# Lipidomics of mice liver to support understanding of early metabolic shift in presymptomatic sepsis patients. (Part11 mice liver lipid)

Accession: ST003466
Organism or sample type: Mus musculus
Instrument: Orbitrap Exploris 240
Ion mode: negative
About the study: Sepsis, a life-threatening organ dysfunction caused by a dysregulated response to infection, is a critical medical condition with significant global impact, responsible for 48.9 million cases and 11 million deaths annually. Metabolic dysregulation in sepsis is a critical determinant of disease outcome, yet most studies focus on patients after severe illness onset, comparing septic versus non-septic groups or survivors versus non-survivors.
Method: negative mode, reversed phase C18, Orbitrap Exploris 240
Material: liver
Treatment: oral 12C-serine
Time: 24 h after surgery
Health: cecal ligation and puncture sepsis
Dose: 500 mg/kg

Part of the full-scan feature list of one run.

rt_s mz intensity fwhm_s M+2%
571 1086.482 1.1e5 16 -
571 1060.484 1.1e5 19 -
571 922.151 7.4e4 10 -
571 923.149 7.1e4 10 -
571 980.137 6.8e4 7 -
571 750.543 6.5e4 9 -
571 543.224 6.4e4 9 -
572 1138.498 1.2e5 20 -
572 1076.461 9.4e4 10 -
572 1021.199 8.9e4 11 90
572 1268.455 6.6e4 21 -
573 943.185 7.6e4 7 94
573 263.889 7.2e4 8 -
573 504.135 6.5e4 9 -
573 1262.435 6.4e4 18 -
574 294.885 7.3e4 7 -
574 226.966 6.6e4 7 -
575 219.845 3.1e5 7 -
575 221.842 1.9e5 8 -
575 913.583 1.6e5 7 -
575 494.106 6.4e4 8 -
575 788.544 1.4e5 10 -
575 372.901 1.1e5 9 -
575 310.931 1.0e5 9 -
575 261.892 8.9e4 7 -
575 378.918 8.6e4 9 -
575 229.921 7.9e4 11 -
575 434.872 7.6e4 11 -
576 508.876 7.4e4 7 -
578 696.487 1.9e5 7 -
578 608.507 1.5e5 6 -
578 789.548 7.1e4 10 -
578 1007.546 6.7e4 18 -
578 834.526 6.7e4 9 -
578 682.430 2.1e5 7 -
578 1059.564 1.2e5 14 -
579 661.369 3.2e5 8 62
579 595.487 3.0e5 9 -
579 912.548 1.9e5 16 -
579 1051.459 1.2e5 16 -
579 988.565 9.9e4 12 -
579 676.520 8.0e4 9 -
579 979.460 7.1e4 5 -
580 845.566 3.1e5 14 -
580 968.571 2.1e5 14 -
580 1120.523 1.8e5 18 -
580 536.504 1.7e5 9 -
580 1328.050 1.7e5 6 55
580 621.521 1.6e5 8 -
580 994.501 1.5e5 18 -
580 1114.506 1.4e5 16 -
580 492.361 1.0e5 15 -
580 624.478 8.2e4 9 -
580 1058.554 8.1e4 7 -
580 972.508 1.2e5 15 -
580 1054.542 1.0e5 15 -
580 977.470 8.8e4 12 -
580 975.527 8.0e4 15 -
580 807.100 7.8e4 5 -
580 925.586 7.6e4 14 -
580 1025.161 7.3e4 21 -
580 651.465 6.9e4 6 -
581 203.087 2.4e5 13 -
581 935.465 1.9e5 10 -
581 1049.454 1.4e5 5 -
581 674.398 1.1e5 7 -
581 1057.474 1.1e5 16 -
581 981.466 1.0e5 5 -
581 1088.128 9.8e4 7 -
581 1045.519 9.7e4 8 -
581 1068.511 7.8e4 22 -
581 1113.507 6.9e4 12 -
581 940.469 6.6e4 11 -
582 952.513 3.5e5 12 -
582 938.552 2.3e5 13 -
582 907.558 1.8e5 13 -
582 1085.128 9.8e4 9 -
582 923.508 7.1e4 10 -
582 989.488 3.2e5 15 -
582 491.359 3.0e5 15 -
582 874.500 2.3e5 13 -
582 201.071 1.5e5 10 -
582 850.496 1.4e5 14 -
582 853.534 1.2e5 9 -
582 1034.478 9.5e4 15 -
582 1004.458 8.6e4 15 -
582 1013.088 7.3e4 4 -
582 1017.574 6.9e4 9 -
583 1050.454 2.2e5 15 -
583 847.566 1.2e5 10 -
583 1006.538 1.2e5 16 -
583 913.553 1.0e5 12 -
583 1115.511 1.0e5 14 -
583 1020.500 1.0e5 32 -
583 961.551 8.1e4 15 -
583 944.464 7.8e4 12 66
583 994.439 7.6e4 17 -
583 939.473 7.4e4 11 -
583 890.510 7.2e4 9 -
583 1006.463 7.1e4 14 -
583 461.115 7.0e4 10 -
583 972.455 6.7e4 13 -
584 888.504 3.6e5 12 -
584 906.557 2.8e5 14 -
584 904.520 2.6e5 12 -
584 910.484 2.0e5 15 -
584 953.517 1.8e5 11 -
584 914.550 1.5e5 10 -
584 1086.129 1.3e5 9 -
584 449.312 8.7e4 16 -
584 908.557 8.6e4 11 -
584 943.494 8.5e4 14 -
584 1058.484 7.5e4 18 -
584 997.522 7.1e4 9 -
584 344.135 6.7e4 15 -
584 1041.518 6.4e4 10 -
584 848.497 2.9e5 14 -
584 1053.539 2.6e5 16 -
584 969.574 1.3e5 14 -
584 1119.446 7.4e4 17 -
585 846.562 2.5e5 14 -
585 991.569 2.2e5 15 -
585 871.581 2.1e5 15 -
585 938.472 1.2e5 11 -
585 876.512 1.0e5 11 -
585 861.535 9.7e4 11 -
586 889.508 2.0e5 12 -
586 978.460 1.3e5 16 46
586 973.511 7.4e4 17 -
586 1001.533 6.6e4 15 -
586 974.522 1.4e5 17 -
586 942.487 1.1e5 18 -
586 1016.570 1.0e5 15 -
586 833.600 9.9e4 15 -
586 713.512 9.6e4 24 -
586 1182.495 9.3e4 19 -
586 980.537 7.0e4 18 -
586 241.946 6.6e4 7 -
587 1056.472 2.0e5 16 -
587 849.501 1.8e5 14 -
587 916.485 9.4e4 14 -
587 1036.559 8.8e4 16 -
588 1118.443 1.2e5 16 -
588 1042.511 9.8e4 14 -
588 1121.527 9.4e4 17 -
588 1005.465 6.7e4 16 -
588 882.612 2.1e5 13 -
588 807.103 8.5e4 7 -
588 211.949 8.2e4 24 -
588 884.541 8.2e4 10 -
588 1124.459 7.8e4 18 63
589 543.224 7.2e4 9 -
589 1186.429 7.1e4 11 -
589 212.946 7.0e4 19 -
590 318.023 7.3e4 38 -
590 231.871 6.8e4 6 -
590 308.908 9.3e4 15 -
590 1002.522 7.0e4 9 -
591 502.137 1.3e5 15 -
591 492.109 9.6e4 12 101
591 963.119 6.8e4 7 64
592 948.593 1.7e5 11 -
592 306.937 1.4e5 19 -
592 1010.565 9.1e4 12 -
592 721.468 7.3e4 7 -
592 288.936 2.3e5 15 -
592 725.442 1.3e5 10 -
592 775.549 1.2e5 10 -
592 274.960 9.8e4 11 -
594 440.889 2.0e5 11 -
594 294.885 1.1e5 10 -
594 242.943 3.6e5 13 -
594 257.819 1.2e5 11 -
594 724.309 1.1e5 9 93
595 221.842 2.9e5 13 -
595 205.840 2.3e5 12 -
595 207.837 2.3e5 12 -
595 434.872 1.0e5 14 -
595 209.834 7.3e4 13 -
596 310.931 1.7e5 12 -
596 372.901 1.6e5 11 -
596 570.846 9.9e4 11 -
596 638.834 7.0e4 9 -
596 321.904 6.8e4 12 -
596 226.966 6.5e4 13 -
596 508.876 1.1e5 9 -
596 248.900 1.0e5 13 -
596 576.863 7.4e4 9 -
597 378.918 1.3e5 11 -
597 255.822 1.2e5 11 -
597 502.859 9.4e4 10 -
598 341.049 4.1e5 16 -
598 254.956 1.6e5 16 -
598 313.054 8.2e4 21 -
599 249.978 4.1e5 3 -
599 352.853 3.7e5 3 -
599 235.926 3.5e5 3 -
599 215.868 2.1e5 14 -
599 261.892 1.7e5 12 -
599 212.911 1.4e5 3 -
599 231.917 1.1e5 4 -
599 504.135 1.0e5 15 -
599 263.889 9.0e4 13 -
599 303.939 7.4e4 12 -
599 313.968 6.5e4 5 -
600 802.559 3.7e5 3 -
600 231.932 3.6e5 4 -
600 239.949 2.5e5 5 -
600 204.974 2.2e5 36 -
600 225.897 1.9e5 3 -
600 229.921 1.4e5 13 -
600 229.874 1.4e5 19 -
600 217.865 1.4e5 13 -
600 271.921 1.3e5 5 -
600 299.919 1.1e5 3 -
600 714.511 9.2e4 5 -
600 241.946 7.8e4 5 -
600 361.889 7.4e4 4 -
600 228.960 2.6e5 21 -
600 271.007 1.9e5 38 -
600 222.985 8.6e4 29 -
600 300.013 7.6e4 19 -
601 1097.529 1.9e5 19 -
601 1046.516 1.0e5 17 -
601 748.528 8.9e4 10 -
601 834.525 7.2e4 12 -
601 1122.527 6.6e4 18 -
601 1148.466 6.6e4 8 -
601 225.002 6.4e4 26 -
602 1034.554 2.1e5 18 -
602 777.612 2.0e5 10 23
602 951.530 1.7e5 16 -
602 1012.559 1.5e5 17 -
602 1019.513 1.2e5 18 -
602 1034.489 1.1e5 17 -
602 972.521 1.1e5 16 -
602 1074.528 9.7e4 14 -
602 957.541 9.6e4 18 -
602 1051.534 7.3e4 17 -
602 1089.505 1.3e5 18 -
602 495.244 7.5e4 40 -
603 535.288 8.2e4 24 -
603 843.567 7.9e4 12 -
603 1014.561 6.9e4 16 -
603 771.566 6.7e4 8 -
604 465.247 1.2e5 36 -
604 207.976 3.7e5 38 -
604 944.570 3.5e5 15 -
604 834.602 3.1e5 12 -
604 889.552 2.5e5 15 -
604 1035.563 2.1e5 18 -
604 978.525 1.8e5 14 -
604 968.572 1.6e5 15 -
604 977.535 1.3e5 16 -
604 993.572 1.3e5 12 -
604 976.522 1.2e5 8 -
604 967.510 9.1e4 15 -
604 879.143 8.5e4 7 -
604 1061.558 8.4e4 12 -
604 445.238 8.4e4 11 -
604 724.528 8.0e4 12 -
604 522.195 8.0e4 12 -
604 1032.555 7.9e4 12 -
604 1151.476 7.8e4 15 -
604 1075.531 6.8e4 15 -
604 998.521 6.4e4 14 -
605 883.556 3.5e5 15 -
605 901.586 1.5e5 14 -
605 565.281 1.1e5 34 -
605 201.071 9.8e4 14 -
605 1035.494 7.5e4 18 -
605 417.207 7.0e4 15 -
605 460.104 6.6e4 29 -
605 915.560 2.9e5 16 14
605 608.526 2.0e5 8 -
605 1022.520 9.9e4 13 -
605 203.074 9.9e4 12 -
605 849.588 8.5e4 12 -
606 1091.510 1.6e5 16 -
606 555.384 1.6e5 10 -
606 804.107 1.0e5 8 -
606 207.651 1.0e5 12 -
606 975.523 9.3e4 8 -
606 905.533 6.7e4 18 -
607 875.144 3.2e5 8 70
607 607.328 2.4e5 35 -
607 982.540 2.1e5 16 -
607 770.571 1.8e5 9 -
607 893.154 4.0e5 9 81
607 203.087 2.0e5 15 -
607 964.571 2.0e5 14 -
607 952.520 1.3e5 15 -
607 805.103 1.1e5 8 -
607 980.520 1.0e5 14 -
607 203.082 9.1e4 15 -
607 772.592 6.4e4 14 -
608 831.512 1.5e5 12 -
608 830.457 1.1e5 14 -
608 984.515 8.5e4 7 -
609 803.104 1.6e5 8 -
609 1013.561 1.1e5 15 -
609 824.566 6.9e4 6 -
609 1142.516 6.8e4 18 -
609 962.554 3.8e5 15 -
609 992.566 2.5e5 14 -
609 966.505 1.6e5 14 -
609 1044.508 1.5e5 16 -
609 1060.555 1.2e5 16 -
609 891.551 1.0e5 13 -
609 979.526 8.9e4 14 -
609 973.522 7.7e4 20 -
610 1090.507 3.6e5 16 -
610 1021.517 1.9e5 14 -
610 946.575 1.5e5 14 -
610 1036.568 1.3e5 15 -
610 1017.523 1.3e5 17 -
610 1092.512 7.7e4 18 -
610 1108.489 6.7e4 19 -
610 1085.509 6.5e4 19 -
611 950.524 2.9e5 16 -
611 1018.513 2.1e5 18 -
611 1086.499 1.1e5 19 -
611 958.538 8.6e4 12 -
611 1080.545 8.4e4 14 -
611 801.476 6.8e4 11 -
611 1096.525 3.5e5 19 -
611 1158.495 2.2e5 18 29
611 956.536 1.9e5 19 -
611 1164.512 1.1e5 20 -
611 1050.525 9.1e4 20 -
611 1113.506 8.2e4 18 -
611 1098.531 7.9e4 18 -
612 784.511 2.8e5 11 10
613 924.595 1.6e5 12 -
613 1112.497 1.1e5 18 -
613 1226.481 1.1e5 20 32
613 847.485 9.4e4 11 -
613 795.466 8.6e4 11 -
613 852.498 7.6e4 11 -
613 984.548 6.4e4 9 -
613 774.482 6.4e4 9 -
614 252.997 2.6e5 37 -
614 679.496 2.4e5 9 -
614 258.952 6.7e4 38 -
615 747.484 2.2e5 9 -
615 986.565 7.2e4 9 -
615 846.480 1.6e5 12 -
615 760.354 1.6e5 12 62
616 288.936 2.0e5 14 -
616 502.859 9.6e4 9 -
616 754.320 7.9e4 8 -
616 678.499 6.5e4 9 -
617 372.901 1.7e5 11 -
617 248.960 1.0e5 16 -
617 748.487 7.5e4 9 -
617 310.931 1.5e5 11 -
617 261.892 1.2e5 11 -
617 378.918 1.1e5 10 -
617 263.889 7.5e4 11 -
617 226.966 6.8e4 12 -
618 242.943 3.4e5 11 -
618 752.322 2.2e5 9 -
618 750.325 2.2e5 9 -
618 440.889 1.9e5 12 -
618 255.822 1.1e5 9 -
618 508.876 9.9e4 9 -
619 248.900 1.0e5 11 -
619 294.885 9.6e4 10 -
619 570.847 9.2e4 9 -
619 434.872 9.1e4 15 -
619 274.960 7.8e4 8 -
619 321.904 7.2e4 14 -
619 306.937 1.3e5 16 -
619 917.185 8.3e4 7 -
619 736.527 6.7e4 11 -
620 221.842 3.2e5 10 -
620 215.868 2.1e5 12 -
620 207.837 1.9e5 11 -
620 502.137 1.6e5 11 -
620 205.840 1.6e5 10 -
620 257.819 1.4e5 8 -
620 217.866 1.3e5 9 -
620 229.920 1.2e5 10 -
620 751.329 1.1e5 11 -
620 212.911 9.0e4 12 -
620 308.908 8.1e4 11 -
620 231.918 8.0e4 10 -
621 254.957 1.7e5 13 -
621 348.984 7.4e4 13 -
621 919.186 6.8e4 6 -
621 918.186 7.1e4 6 -
621 543.224 6.8e4 20 -
622 512.166 1.3e5 11 44
622 504.135 1.0e5 11 -
622 494.105 1.0e5 7 -
623 492.109 1.2e5 10 -
623 1038.426 8.1e4 9 -
623 1084.416 7.0e4 8 -
623 1032.471 4.0e5 19 -
623 954.458 2.1e5 18 -
